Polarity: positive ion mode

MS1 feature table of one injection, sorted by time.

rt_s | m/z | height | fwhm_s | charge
963 | 901.546 | 8.3e1 | 5 | 1
963 | 593.582 | 5.4e1 | 13 | -
963 | 635.626 | 3.9e1 | 5 | -
963 | 666.687 | 3.8e1 | 6 | -
963 | 684.643 | 3.1e1 | 4 | -
963 | 586.526 | 3.0e1 | 2 | -
963 | 685.636 | 2.5e1 | 10 | -
963 | 693.684 | 2.3e1 | 4 | -
963 | 522.498 | 3.7e1 | 15 | -
963 | 539.533 | 3.3e1 | 11 | -
963 | 546.504 | 3.3e1 | 10 | -
963 | 665.668 | 3.1e1 | 9 | -
963 | 631.582 | 3.0e1 | 6 | -
964 | 562.530 | 6.4e1 | 19 | 1
964 | 588.544 | 5.1e1 | 10 | -
964 | 658.627 | 5.0e1 | 12 | -
964 | 647.619 | 3.4e1 | 4 | -
964 | 629.569 | 3.0e1 | 5 | -
965 | 568.579 | 7.6e1 | 15 | -
965 | 579.562 | 4.7e1 | 14 | -
965 | 804.540 | 4.3e1 | 9 | -
965 | 637.632 | 4.0e1 | 4 | -
965 | 512.508 | 3.4e1 | 7 | -
965 | 700.676 | 3.0e1 | 4 | -
965 | 611.615 | 2.7e1 | 6 | -
965 | 703.693 | 2.2e1 | 9 | -
965 | 778.529 | 2.1e1 | 3 | -
965 | 648.641 | 6.6e1 | 10 | -
965 | 812.493 | 6.1e1 | 5 | -
965 | 510.504 | 4.3e1 | 5 | -
965 | 690.688 | 4.0e1 | 3 | -
965 | 782.574 | 3.8e1 | 14 | -
965 | 670.621 | 3.6e1 | 11 | -
965 | 687.658 | 2.9e1 | 13 | -
966 | 139.991 | 5.7e1 | 5 | -
966 | 638.645 | 5.5e1 | 5 | -
966 | 591.565 | 4.4e1 | 8 | -
966 | 589.545 | 3.5e1 | 24 | -
966 | 534.496 | 3.5e1 | 11 | -
966 | 586.535 | 3.0e1 | 7 | -
